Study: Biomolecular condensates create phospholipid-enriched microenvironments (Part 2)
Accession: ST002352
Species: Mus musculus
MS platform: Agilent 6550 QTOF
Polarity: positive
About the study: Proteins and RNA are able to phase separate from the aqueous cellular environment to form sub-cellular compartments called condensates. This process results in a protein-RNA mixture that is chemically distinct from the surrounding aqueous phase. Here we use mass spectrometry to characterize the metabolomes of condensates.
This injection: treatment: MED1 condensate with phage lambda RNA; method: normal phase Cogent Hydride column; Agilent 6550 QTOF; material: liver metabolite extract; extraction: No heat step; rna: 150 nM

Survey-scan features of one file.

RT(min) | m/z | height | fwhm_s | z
2.07 | 346.3 | 2.7e4 | 87 | -
2.07 | 416.2 | 2.2e4 | 37 | -
2.07 | 302.2 | 2.2e4 | 42 | -
2.07 | 273.2 | 2.1e4 | 36 | -
2.07 | 267.2 | 1.9e4 | 33 | -
2.07 | 111.0 | 1.8e4 | 32 | -
2.07 | 185.1 | 1.7e4 | 26 | -
2.07 | 267.2 | 1.6e4 | 10 | -
2.07 | 399.3 | 1.5e4 | 10 | -
2.08 | 311.3 | 3.0e4 | 91 | -
2.08 | 788.6 | 2.6e4 | 13 | -
2.08 | 367.3 | 1.7e4 | 26 | -
2.08 | 169.1 | 1.7e4 | 30 | -
2.08 | 381.3 | 1.6e4 | 22 | -
2.08 | 411.4 | 1.4e4 | 11 | -
2.10 | 371.3 | 2.6e4 | 6 | -
2.10 | 357.3 | 2.2e4 | 6 | -
2.10 | 199.2 | 2.2e4 | 6 | -
2.10 | 414.4 | 1.5e4 | 8 | -
2.10 | 571.5 | 1.4e4 | 7 | -
2.12 | 287.2 | 2.8e4 | 78 | -
2.12 | 374.3 | 2.5e4 | 83 | -
2.12 | 237.2 | 2.0e4 | 34 | -
2.12 | 288.2 | 1.8e4 | 33 | -
2.12 | 394.4 | 1.4e4 | 8 | -
2.13 | 287.2 | 2.2e4 | 41 | -
2.15 | 300.2 | 2.4e4 | 20 | -
2.15 | 316.2 | 2.3e4 | 12 | -
2.15 | 225.2 | 2.0e4 | 31 | -
2.15 | 186.1 | 1.6e4 | 11 | -
2.15 | 259.2 | 1.5e4 | 14 | -
2.17 | 342.2 | 2.4e4 | 87 | -
2.18 | 329.3 | 3.0e4 | 43 | -
2.21 | 197.1 | 1.9e4 | 30 | -
2.21 | 156.1 | 1.7e4 | 23 | -
2.23 | 328.3 | 2.4e4 | 22 | -
2.23 | 318.2 | 1.9e4 | 23 | -
2.25 | 234.1 | 1.6e4 | 11 | -
2.28 | 113.0 | 2.4e4 | 9 | -
2.28 | 384.3 | 1.5e4 | 20 | -
2.33 | 245.2 | 2.4e4 | 29 | -
2.33 | 728.6 | 1.9e4 | 10 | -
2.33 | 251.2 | 1.8e4 | 6 | -
2.33 | 298.3 | 1.4e4 | 7 | -
2.35 | 202.1 | 3.4e4 | 65 | -
2.38 | 176.1 | 1.9e4 | 9 | -
2.40 | 212.2 | 3.3e4 | 40 | -
2.40 | 216.2 | 1.8e4 | 37 | -
2.45 | 172.1 | 3.0e4 | 20 | -
2.45 | 190.1 | 1.9e4 | 14 | -
2.46 | 188.1 | 1.8e4 | 5 | -
2.48 | 832.6 | 2.3e4 | 9 | -
2.48 | 902.2 | 2.2e4 | 38 | -
2.54 | 772.6 | 2.5e4 | 13 | -
2.61 | 136.1 | 2.3e4 | 29 | -
2.66 | 759.4 | 3.2e4 | 17 | -
2.69 | 287.2 | 2.6e4 | 54 | -
2.69 | 259.2 | 2.1e4 | 26 | -
2.69 | 383.3 | 1.6e4 | 6 | -
2.71 | 246.2 | 2.9e4 | 77 | -
2.71 | 181.1 | 2.7e4 | 100 | -
2.71 | 216.2 | 2.4e4 | 25 | -
2.71 | 251.2 | 1.8e4 | 7 | -
2.73 | 301.2 | 3.2e4 | 67 | -
2.73 | 315.3 | 3.2e4 | 21 | -
2.73 | 144.1 | 3.1e4 | 29 | -
2.73 | 329.3 | 2.7e4 | 33 | -
2.73 | 167.1 | 2.3e4 | 25 | -
2.73 | 162.1 | 2.0e4 | 9 | -
2.73 | 273.2 | 2.0e4 | 22 | -
2.73 | 97.1 | 2.0e4 | 22 | -
2.73 | 197.1 | 1.9e4 | 17 | -
2.73 | 655.3 | 1.8e4 | 13 | -
2.73 | 258.2 | 1.8e4 | 20 | -
2.73 | 225.2 | 1.8e4 | 27 | -
2.73 | 215.1 | 1.7e4 | 13 | -
2.74 | 790.6 | 2.9e4 | 18 | -
2.74 | 328.3 | 2.0e4 | 42 | -
2.74 | 95.1 | 2.0e4 | 35 | -
2.74 | 388.3 | 1.9e4 | 28 | -
2.74 | 272.2 | 1.9e4 | 24 | -
2.74 | 302.2 | 1.8e4 | 27 | -
2.76 | 199.1 | 2.4e4 | 106 | -
2.76 | 332.2 | 2.3e4 | 30 | -
2.76 | 111.0 | 2.0e4 | 28 | -
2.76 | 237.2 | 2.0e4 | 26 | -
2.76 | 637.3 | 1.8e4 | 16 | -
2.78 | 702.5 | 3.3e4 | 29 | -
2.78 | 314.3 | 2.7e4 | 83 | -
2.78 | 286.2 | 2.2e4 | 31 | -
2.78 | 225.2 | 2.2e4 | 49 | -
2.78 | 239.2 | 1.9e4 | 28 | -
2.79 | 276.2 | 2.5e4 | 48 | -
2.79 | 199.2 | 2.3e4 | 35 | -
2.79 | 369.3 | 2.3e4 | 45 | -
2.79 | 183.1 | 1.9e4 | 19 | -
2.79 | 273.2 | 1.8e4 | 20 | -
2.79 | 316.2 | 1.8e4 | 31 | -
2.79 | 232.2 | 1.8e4 | 9 | -
2.81 | 151.1 | 3.5e4 | 13 | -
2.81 | 86.1 | 2.8e4 | 92 | -
2.81 | 149.0 | 2.3e4 | 34 | -
2.81 | 316.2 | 2.0e4 | 28 | -
2.81 | 358.3 | 1.9e4 | 29 | -
2.81 | 288.2 | 1.8e4 | 20 | -
2.81 | 356.3 | 1.7e4 | 22 | -
2.81 | 318.2 | 1.6e4 | 20 | -
2.83 | 416.2 | 1.9e4 | 28 | -
2.84 | 816.6 | 2.4e4 | 14 | -
2.84 | 223.2 | 2.4e4 | 58 | -
2.84 | 300.3 | 2.2e4 | 47 | -
2.84 | 876.7 | 2.0e4 | 7 | -
2.84 | 369.3 | 1.9e4 | 38 | -
2.84 | 383.3 | 1.9e4 | 25 | -
2.86 | 432.2 | 2.9e4 | 72 | -
2.86 | 260.2 | 2.4e4 | 23 | -
2.86 | 253.2 | 2.0e4 | 29 | -
2.86 | 253.2 | 2.0e4 | 34 | -
2.96 | 153.1 | 2.3e4 | 11 | -
2.99 | 192.1 | 2.4e4 | 9 | -
2.99 | 383.4 | 1.7e4 | 16 | -
3.01 | 697.3 | 1.8e4 | 12 | -
3.02 | 218.1 | 2.2e4 | 15 | -
3.08 | 217.1 | 1.7e4 | 5 | -
3.09 | 746.6 | 2.8e4 | 22 | -
3.11 | 931.2 | 2.9e4 | 88 | -
3.12 | 834.6 | 1.8e4 | 12 | -
3.14 | 345.1 | 1.8e4 | 13 | -
3.17 | 902.2 | 2.0e4 | 33 | -
3.22 | 860.7 | 2.8e4 | 18 | -
3.22 | 639.1 | 2.0e4 | 78 | -
3.27 | 329.3 | 2.5e4 | 19 | -
3.27 | 266.1 | 2.1e4 | 8 | -
3.31 | 369.3 | 1.9e4 | 6 | -
3.46 | 344.3 | 1.8e4 | 9 | -
3.47 | 419.1 | 2.0e4 | 13 | -
3.57 | 153.0 | 2.8e4 | 15 | -
3.59 | 271.2 | 2.7e4 | 18 | -
3.60 | 992.7 | 2.3e4 | 8 | -
3.60 | 790.6 | 2.1e4 | 10 | -
3.62 | 341.3 | 2.3e4 | 6 | -
3.67 | 904.7 | 2.3e4 | 11 | -
3.70 | 603.3 | 2.8e4 | 17 | -
3.70 | 232.1 | 2.3e4 | 7 | -
3.72 | 245.1 | 2.5e4 | 10 | -
3.72 | 341.3 | 2.1e4 | 5 | -
3.77 | 906.2 | 2.9e4 | 15 | -
4.53 | 241.2 | 2.8e4 | 44 | -
4.55 | 284.1 | 3.0e4 | 18 | -
4.60 | 342.0 | 2.7e4 | 31 | -
4.70 | 121.1 | 2.4e4 | 25 | -
4.75 | 213.2 | 2.4e4 | 18 | -
4.75 | 285.2 | 2.3e4 | 14 | -
4.76 | 269.2 | 3.4e4 | 55 | -
4.76 | 353.2 | 2.6e4 | 38 | -
4.81 | 227.2 | 3.0e4 | 37 | -
4.81 | 313.3 | 2.5e4 | 27 | -
4.83 | 333.1 | 2.9e4 | 60 | -
4.83 | 299.3 | 2.4e4 | 19 | -
4.84 | 255.2 | 3.3e4 | 41 | -
4.84 | 609.1 | 2.4e4 | 33 | -
4.86 | 241.2 | 3.5e4 | 33 | -
4.86 | 931.2 | 3.1e4 | 37 | -
4.86 | 269.2 | 2.7e4 | 44 | -
4.86 | 283.3 | 2.2e4 | 15 | -
4.88 | 255.2 | 2.6e4 | 44 | -
4.91 | 61.0 | 3.5e4 | 55 | -
4.91 | 297.2 | 2.4e4 | 25 | -
4.91 | 213.2 | 2.3e4 | 12 | -
4.91 | 297.3 | 2.2e4 | 26 | -
4.99 | 152.1 | 3.3e4 | 19 | -
5.11 | 766.5 | 2.5e4 | 15 | -
5.16 | 241.2 | 2.5e4 | 17 | -
5.37 | 766.5 | 2.1e4 | 8 | -
5.47 | 333.1 | 2.8e4 | 29 | -
5.47 | 901.2 | 2.7e4 | 34 | -
5.59 | 925.2 | 2.4e4 | 10 | -
5.61 | 867.2 | 2.5e4 | 5 | -
5.66 | 265.1 | 2.7e4 | 4 | -
6.32 | 768.6 | 2.8e4 | 4 | -
6.37 | 740.5 | 3.0e4 | 5 | -
6.80 | 59.1 | 2.6e4 | 6 | -
6.96 | 930.2 | 3.3e4 | 30 | -
7.24 | 580.2 | 2.8e4 | 8 | -
7.42 | 520.3 | 3.3e4 | 6 | -
7.44 | 580.2 | 2.8e4 | 6 | -
7.96 | 480.3 | 3.5e4 | 4 | -
8.00 | 188.1 | 3.4e4 | 5 | -
8.20 | 859.2 | 3.1e4 | 17 | -
8.24 | 901.2 | 2.8e4 | 40 | -
8.27 | 405.0 | 2.5e4 | 12 | -
8.48 | 144.1 | 2.7e4 | 6 | -
8.53 | 276.1 | 2.8e4 | 19 | -
8.62 | 546.3 | 2.7e4 | 4 | -
8.63 | 399.4 | 2.8e4 | 5 | -
8.80 | 192.1 | 2.8e4 | 8 | -
8.80 | 360.2 | 1.7e4 | 6 | -
8.80 | 241.2 | 1.6e4 | 11 | -
8.80 | 374.3 | 1.6e4 | 5 | -
8.81 | 546.3 | 2.6e4 | 8 | -
8.81 | 828.6 | 2.1e4 | 9 | -
8.81 | 382.1 | 1.9e4 | 4 | -
8.81 | 402.3 | 1.5e4 | 7 | -
8.83 | 908.5 | 2.6e4 | 10 | 1
8.83 | 269.2 | 1.4e4 | 20 | -
8.85 | 252.1 | 2.8e4 | 6 | -
8.85 | 213.2 | 1.3e4 | 7 | -
8.86 | 820.6 | 2.4e4 | 7 | -
8.86 | 227.2 | 1.5e4 | 11 | -
8.86 | 297.1 | 1.3e4 | 5 | -
8.90 | 844.5 | 1.4e4 | 6 | -
8.90 | 1136.6 | 1.3e4 | 5 | -
8.91 | 796.6 | 3.1e4 | 11 | 1
8.91 | 882.5 | 2.8e4 | 11 | 1
8.93 | 794.6 | 2.0e4 | 8 | 1
8.95 | 794.6 | 1.9e4 | 9 | 1
8.95 | 792.6 | 1.9e4 | 8 | -
8.95 | 353.2 | 9.9e3 | 6 | -
8.95 | 283.3 | 9.3e3 | 5 | -
8.96 | 177.1 | 1.1e4 | 6 | -
9.00 | 768.6 | 1.7e4 | 5 | -
9.00 | 798.6 | 9.5e3 | 13 | -
9.01 | 174.1 | 1.2e4 | 6 | -
9.01 | 285.2 | 1.1e4 | 13 | -
9.03 | 206.1 | 2.1e4 | 11 | -
9.03 | 768.6 | 1.7e4 | 8 | -
9.03 | 356.1 | 1.5e4 | 15 | -
9.05 | 208.2 | 1.3e4 | 5 | -
9.05 | 271.2 | 1.2e4 | 13 | -
9.05 | 822.6 | 1.1e4 | 9 | -
9.05 | 297.3 | 1.0e4 | 13 | -
9.05 | 283.2 | 9.3e3 | 7 | -
9.06 | 770.6 | 2.4e4 | 10 | 1
9.06 | 227.2 | 1.5e4 | 13 | -
9.08 | 380.1 | 3.3e4 | 9 | -
9.11 | 146.0 | 1.3e4 | 5 | -
9.13 | 130.0 | 3.5e4 | 11 | -
9.15 | 631.1 | 2.0e4 | 10 | -
9.15 | 324.1 | 1.2e4 | 4 | -
9.16 | 746.6 | 2.4e4 | 8 | -
9.16 | 561.1 | 1.6e4 | 21 | -
9.21 | 148.1 | 3.3e4 | 9 | -
9.21 | 746.6 | 1.7e4 | 5 | -
9.21 | 255.2 | 1.3e4 | 27 | -
9.23 | 332.1 | 3.0e4 | 7 | -
9.24 | 269.2 | 1.9e4 | 25 | -
9.24 | 271.2 | 1.3e4 | 12 | -
9.28 | 532.3 | 2.9e4 | 10 | -
9.28 | 391.3 | 2.8e4 | 27 | -
9.28 | 346.2 | 2.7e4 | 8 | -
9.28 | 706.5 | 2.6e4 | 7 | -
9.28 | 754.4 | 2.3e4 | 6 | -
9.28 | 374.3 | 2.3e4 | 7 | -
9.28 | 376.2 | 2.3e4 | 8 | -
9.28 | 416.3 | 2.1e4 | 6 | -
9.28 | 402.3 | 2.1e4 | 6 | -
9.28 | 416.3 | 1.8e4 | 5 | -
9.28 | 386.3 | 1.8e4 | 5 | -
9.28 | 404.3 | 1.6e4 | 4 | -
9.28 | 344.2 | 1.6e4 | 5 | -
9.28 | 332.2 | 1.5e4 | 4 | -
9.28 | 400.3 | 1.5e4 | 5 | -
9.28 | 444.4 | 1.5e4 | 4 | -
9.28 | 374.3 | 1.4e4 | 4 | -
9.29 | 360.2 | 2.6e4 | 8 | -
9.29 | 388.3 | 2.4e4 | 8 | -
9.29 | 430.4 | 2.2e4 | 6 | -
9.29 | 402.3 | 2.1e4 | 7 | -
9.29 | 145.1 | 1.8e4 | 8 | -
9.29 | 388.3 | 1.8e4 | 6 | -
9.29 | 444.3 | 1.7e4 | 5 | -
9.29 | 386.3 | 1.6e4 | 4 | -
9.29 | 390.2 | 1.6e4 | 4 | -
9.29 | 342.0 | 1.5e4 | 17 | -
9.31 | 430.3 | 2.3e4 | 7 | -
9.31 | 196.1 | 1.9e4 | 6 | -
9.33 | 176.1 | 3.1e4 | 37 | -
9.33 | 174.1 | 2.4e4 | 7 | -
9.34 | 378.1 | 3.6e4 | 8 | -
9.34 | 647.1 | 2.3e4 | 5 | -
9.34 | 358.1 | 2.2e4 | 8 | -
9.34 | 269.2 | 2.0e4 | 7 | -
9.38 | 241.2 | 2.0e4 | 23 | -
9.39 | 703.0 | 2.0e4 | 4 | -
9.41 | 190.1 | 3.2e4 | 14 | -
9.48 | 306.1 | 3.0e4 | 38 | -
9.48 | 643.1 | 1.9e4 | 11 | -
9.48 | 701.0 | 1.9e4 | 7 | -
9.48 | 654.3 | 1.9e4 | 14 | -
9.49 | 241.2 | 2.6e4 | 8 | -
9.49 | 269.2 | 2.3e4 | 7 | -
9.49 | 285.2 | 1.9e4 | 33 | -
9.51 | 255.2 | 2.4e4 | 45 | -
9.51 | 271.2 | 1.6e4 | 13 | -
9.53 | 251.0 | 3.5e4 | 28 | -
9.53 | 227.2 | 2.3e4 | 32 | -
9.53 | 415.2 | 1.8e4 | 15 | -
9.54 | 122.1 | 2.2e4 | 12 | -
9.54 | 299.3 | 2.0e4 | 44 | -
9.54 | 313.3 | 1.9e4 | 45 | -
9.54 | 274.1 | 1.7e4 | 7 | -
9.54 | 283.3 | 1.7e4 | 10 | -
9.56 | 269.2 | 2.5e4 | 6 | -
9.56 | 61.0 | 2.1e4 | 18 | -
9.56 | 262.1 | 2.0e4 | 7 | -
9.58 | 177.1 | 2.5e4 | 27 | -
9.58 | 147.1 | 2.3e4 | 8 | -
9.59 | 222.1 | 2.0e4 | 6 | -
9.61 | 121.1 | 2.5e4 | 31 | -
9.62 | 134.1 | 2.4e4 | 4 | -
9.69 | 146.1 | 3.2e4 | 22 | -
9.71 | 656.1 | 2.9e4 | 11 | -
9.77 | 322.1 | 2.9e4 | 4 | -
9.82 | 813.7 | 3.5e4 | 10 | -
9.86 | 89.1 | 3.6e4 | 13 | -
9.87 | 351.0 | 2.4e4 | 9 | -
9.92 | 318.3 | 2.4e4 | 4 | -
9.94 | 641.1 | 2.9e4 | 4 | -
9.96 | 235.1 | 3.4e4 | 9 | -
9.96 | 59.1 | 3.0e4 | 17 | -
9.97 | 176.1 | 2.5e4 | 5 | -
9.97 | 131.1 | 2.2e4 | 5 | -
10.02 | 203.1 | 2.4e4 | 6 | -
10.12 | 781.6 | 2.9e4 | 6 | -
10.12 | 176.1 | 2.4e4 | 6 | -
10.15 | 131.1 | 3.3e4 | 10 | -
10.15 | 59.1 | 2.8e4 | 6 | -
10.15 | 519.5 | 2.3e4 | 5 | -
10.17 | 252.1 | 3.0e4 | 6 | -
10.17 | 690.1 | 2.6e4 | 4 | -
10.19 | 306.1 | 2.4e4 | 6 | -
10.19 | 224.1 | 2.1e4 | 6 | -
10.22 | 262.2 | 3.0e4 | 9 | -
10.25 | 351.2 | 3.0e4 | 11 | -
10.27 | 583.1 | 2.6e4 | 4 | -
10.29 | 173.1 | 3.4e4 | 11 | -
10.40 | 547.4 | 3.2e4 | 5 | -
10.48 | 385.1 | 3.1e4 | 11 | -
10.54 | 131.1 | 2.7e4 | 9 | -
10.57 | 498.3 | 3.5e4 | 6 | -
10.57 | 173.1 | 2.8e4 | 16 | -
10.59 | 60.0 | 2.5e4 | 10 | -
10.60 | 222.1 | 3.5e4 | 11 | -
10.60 | 249.1 | 2.5e4 | 8 | -
10.62 | 351.2 | 3.1e4 | 16 | -
10.63 | 624.3 | 3.1e4 | 5 | -
10.63 | 446.3 | 2.7e4 | 4 | -
10.65 | 162.1 | 3.4e4 | 9 | -
10.65 | 494.3 | 3.0e4 | 6 | -
11.11 | 565.1 | 2.7e4 | 4 | -
11.15 | 482.4 | 2.8e4 | 4 | -
11.20 | 125.1 | 2.9e4 | 4 | -
11.21 | 222.1 | 3.6e4 | 23 | -
11.25 | 268.2 | 3.0e4 | 5 | -
11.30 | 141.1 | 3.5e4 | 5 | -
11.30 | 191.1 | 3.4e4 | 5 | -
11.38 | 159.1 | 3.3e4 | 18 | -
11.43 | 265.0 | 3.1e4 | 4 | -
11.45 | 302.2 | 2.2e4 | 4 | -
11.48 | 238.2 | 1.9e4 | 5 | -
11.49 | 60.1 | 3.1e4 | 8 | -
11.49 | 224.1 | 2.8e4 | 11 | -
11.53 | 172.0 | 2.4e4 | 6 | -
11.54 | 196.1 | 3.6e4 | 9 | -
11.54 | 254.2 | 2.8e4 | 7 | -
11.56 | 387.1 | 2.4e4 | 5 | -
11.56 | 307.6 | 2.1e4 | 6 | -
11.56 | 252.2 | 2.0e4 | 6 | -
11.56 | 153.1 | 1.7e4 | 5 | -
11.59 | 260.2 | 2.8e4 | 6 | -
11.61 | 210.2 | 2.6e4 | 8 | -
11.63 | 720.1 | 3.0e4 | 6 | -
11.64 | 192.2 | 2.5e4 | 4 | -
11.64 | 508.2 | 2.5e4 | 5 | -
11.73 | 357.0 | 2.3e4 | 6 | -
11.73 | 257.9 | 2.0e4 | 5 | -
11.76 | 739.2 | 2.5e4 | 8 | -
11.76 | 433.2 | 1.8e4 | 8 | -
11.78 | 681.2 | 2.2e4 | 10 | -
11.78 | 188.1 | 2.2e4 | 8 | -
11.78 | 350.2 | 1.9e4 | 15 | -
11.79 | 155.2 | 1.7e4 | 4 | -
11.81 | 274.2 | 1.4e4 | 5 | -
11.88 | 905.1 | 1.4e4 | 4 | -
11.91 | 168.1 | 3.1e4 | 7 | -
11.94 | 695.4 | 2.6e4 | 101 | -
11.96 | 115.1 | 3.6e4 | 10 | -
11.96 | 915.2 | 2.8e4 | 43 | -
11.97 | 921.2 | 3.3e4 | 34 | -
11.97 | 609.1 | 1.3e4 | 10 | -
11.99 | 317.1 | 2.0e4 | 69 | -
12.02 | 216.2 | 2.8e4 | 9 | -
12.02 | 473.3 | 2.4e4 | 79 | -
12.17 | 165.1 | 1.7e4 | 5 | -
12.27 | 60.0 | 1.7e4 | 60 | -
12.30 | 304.2 | 2.2e4 | 7 | -
12.36 | 901.2 | 2.7e4 | 39 | -
12.50 | 247.1 | 3.0e4 | 14 | -
12.57 | 159.1 | 2.9e4 | 37 | -
12.57 | 235.1 | 2.0e4 | 5 | -
